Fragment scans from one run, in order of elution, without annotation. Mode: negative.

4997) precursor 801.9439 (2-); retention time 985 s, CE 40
302.2931=100,255.2318=48,152.9961=42,190.1786=27,202.1611=26,281.2499=26,1253.1742=23,1238.2229=22,713.5214=21,391.1361=20,155.3471=19

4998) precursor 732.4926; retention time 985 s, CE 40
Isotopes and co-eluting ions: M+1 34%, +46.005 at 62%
255.2332=100,302.2781=68,78.9591=64,302.3143=46,573.3514=38,281.2498=37,261.8951=33,72.0716=32

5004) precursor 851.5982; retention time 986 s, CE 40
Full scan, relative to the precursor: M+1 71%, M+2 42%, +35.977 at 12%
607.3714=100,851.5953=58,302.3062=30,363.1480=22,591.3358=18,437.1708=13,841.2808=10,78.9591=10,121.9467=9,708.1512=9,93.0419=9,62.9776=9,191.0642=9

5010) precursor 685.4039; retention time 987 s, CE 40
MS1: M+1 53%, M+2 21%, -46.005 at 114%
381.1599=100,625.3835=65,363.1486=39,302.2959=26,441.1245=13,365.1253=12,423.1187=10,270.9244=9,459.1350=7,210.9570=7,292.9602=6,454.1028=6,516.2453=6

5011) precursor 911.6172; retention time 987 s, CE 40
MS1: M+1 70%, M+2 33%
302.2829=100,851.5901=71,607.3626=57,129.9028=44,589.4796=39,264.7798=38,86.0553=34

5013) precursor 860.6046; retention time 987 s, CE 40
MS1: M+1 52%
281.2493=100,78.9595=45,302.2868=37,725.5132=18,445.2740=11,125.0010=10,643.1067=10,146.0938=9,65.0639=9,129.9091=9,243.0508=9,409.0512=8,86.8675=8,325.1566=8

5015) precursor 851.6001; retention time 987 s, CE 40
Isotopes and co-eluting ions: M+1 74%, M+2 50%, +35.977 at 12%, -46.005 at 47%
607.3723=100,851.5984=72,363.1487=35,302.3040=24,255.2334=23,302.2687=20,437.1680=19,591.3427=17,373.3348=14,78.9589=13,341.6571=13,267.0284=11

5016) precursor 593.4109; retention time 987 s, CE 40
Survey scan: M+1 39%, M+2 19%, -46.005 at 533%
302.2978=100,140.1699=28,425.4924=26,140.1865=25

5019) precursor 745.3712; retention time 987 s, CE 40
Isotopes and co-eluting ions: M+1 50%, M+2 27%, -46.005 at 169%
281.2490=100,255.2327=94,685.3486=37,282.2516=36,256.2368=33,78.9592=30,302.2706=27,501.0866=25,302.3136=24,304.6928=11,128.8553=11

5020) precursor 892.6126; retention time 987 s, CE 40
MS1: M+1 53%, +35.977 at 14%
302.2906=100,115.9208=43,818.5555=29,130.9446=25,578.0479=25,171.2090=22,321.1602=21,78.9593=21,217.7742=21,414.3634=20,327.9076=18

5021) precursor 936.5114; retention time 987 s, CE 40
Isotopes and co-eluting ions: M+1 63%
115.9210=100,130.9444=39,302.3086=21,450.4752=11,503.7118=11,108.0465=10,101.1328=10,77.9952=9,149.1255=9,95.9663=9

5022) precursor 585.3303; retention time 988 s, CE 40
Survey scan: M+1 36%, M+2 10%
159.0851=100,302.2957=27,313.7206=12,130.0477=12,504.0983=12,55.9178=11

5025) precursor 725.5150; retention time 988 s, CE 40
281.2496=100,302.3087=20,725.5099=17,302.2687=16,295.2646=12,78.9590=11,188.0439=10,156.9425=9,124.9946=9,208.2026=8,63.8975=7

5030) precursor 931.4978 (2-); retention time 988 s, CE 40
931.4983=100,302.3004=25,290.0882=23,1573.8966=13,1384.4285=10,302.2643=9,357.1425=9,1320.9683=8,210.2895=8,285.3904=7,184.4632=7

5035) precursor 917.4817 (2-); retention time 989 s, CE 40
917.4807=100,290.0886=26,1544.8673=16,1545.8652=11,142.0511=5,302.2854=4,126.0561=4,154.0515=3,1253.7677=3,581.1815=3,170.0461=2,291.0924=2,283.2668=2,895.9940=2

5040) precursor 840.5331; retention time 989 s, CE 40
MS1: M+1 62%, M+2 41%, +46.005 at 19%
255.2339=100,790.5282=91,302.2990=76,327.2342=62,78.9593=42,766.5359=41,281.2499=31,762.3536=28,59.0140=27,327.0307=26,303.2345=26,279.2330=25

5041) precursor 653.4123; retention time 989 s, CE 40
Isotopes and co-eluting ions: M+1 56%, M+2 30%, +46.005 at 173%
409.1913=100,653.4111=46,302.3076=40,261.1900=17,59.9059=16

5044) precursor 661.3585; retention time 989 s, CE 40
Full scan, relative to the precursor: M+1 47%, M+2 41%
302.3031=100,292.4855=48,97.2102=45,244.5789=38,81.7284=35

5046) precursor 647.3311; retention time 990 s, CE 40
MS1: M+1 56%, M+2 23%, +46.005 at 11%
647.3278=100,302.2784=78,302.3164=44,255.2343=43,130.1063=28,165.8418=28,562.2271=26,78.9591=25,422.9316=24,51.0438=20

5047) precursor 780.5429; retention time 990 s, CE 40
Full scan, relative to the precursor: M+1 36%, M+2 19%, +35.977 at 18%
302.2778=100,78.9594=56,302.3202=55,227.2018=54,255.2346=35,99.9274=31,214.9084=29,86.9708=28,133.0210=28,94.1091=26

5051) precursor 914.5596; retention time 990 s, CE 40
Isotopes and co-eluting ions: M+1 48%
302.2980=100,255.2341=62,631.1251=55,128.9818=54,772.3563=53,477.0817=52,811.8319=52,675.9679=47,534.9978=46,392.7996=45,350.8611=43,80.9582=43,375.2344=42,113.0533=41

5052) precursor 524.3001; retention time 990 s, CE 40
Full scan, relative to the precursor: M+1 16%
152.9963=100,302.3122=70,78.9595=69,437.2683=67,302.2720=47,355.9623=29,448.1481=29,139.0995=29,134.1500=28

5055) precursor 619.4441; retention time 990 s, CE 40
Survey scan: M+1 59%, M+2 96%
619.4412=100,302.2784=78,605.4291=75,227.2020=63,254.1866=46,517.9294=46,222.1789=44,78.9589=40,570.4595=38,158.2018=38

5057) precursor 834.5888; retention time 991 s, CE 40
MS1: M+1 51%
78.9593=100,283.2650=86,255.2337=76,419.2576=54,152.9963=53,760.5519=41,747.4999=40,281.2492=36,297.2440=32,699.4949=16,437.2678=15,302.3119=13,59.0141=12,302.2698=12

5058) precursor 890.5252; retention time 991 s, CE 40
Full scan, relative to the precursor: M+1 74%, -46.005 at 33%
115.9212=100,302.2823=82,130.9444=51,415.1313=23,816.5583=20,104.0436=18,89.0231=18,78.1008=16,111.9081=16

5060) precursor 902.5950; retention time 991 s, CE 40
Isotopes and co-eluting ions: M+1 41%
78.9594=100,302.3081=94,77.0218=88,202.9813=42,156.0974=38,545.4247=37,73.0720=36,79.0939=36,198.8834=34

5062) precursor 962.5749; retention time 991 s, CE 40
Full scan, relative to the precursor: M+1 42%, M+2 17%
302.2867=100,78.9592=37,68.8677=35,579.1240=33,137.7962=30,79.8023=28

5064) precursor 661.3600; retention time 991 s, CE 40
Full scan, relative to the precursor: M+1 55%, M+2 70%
302.2820=100,236.1032=36,535.7480=36,202.9247=34,105.8633=30

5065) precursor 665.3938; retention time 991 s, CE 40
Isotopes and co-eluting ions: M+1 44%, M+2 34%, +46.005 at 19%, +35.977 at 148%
302.3063=100,206.0783=32,541.5048=28,121.0445=28,184.1410=27,90.1060=25

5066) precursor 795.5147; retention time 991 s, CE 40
302.2891=100,281.2498=69,795.5195=56,646.1701=45,303.2341=41,256.2368=36,339.2666=36,293.7639=35

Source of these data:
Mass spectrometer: Thermo Q Exactive HF hybrid Orbitrap
Run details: run type: pooled QC; chromatography: Reversed phase; Thermo Hypersil GOLD aQ (100 x 2.1mm,1.9um); material: Brain cortex
Study: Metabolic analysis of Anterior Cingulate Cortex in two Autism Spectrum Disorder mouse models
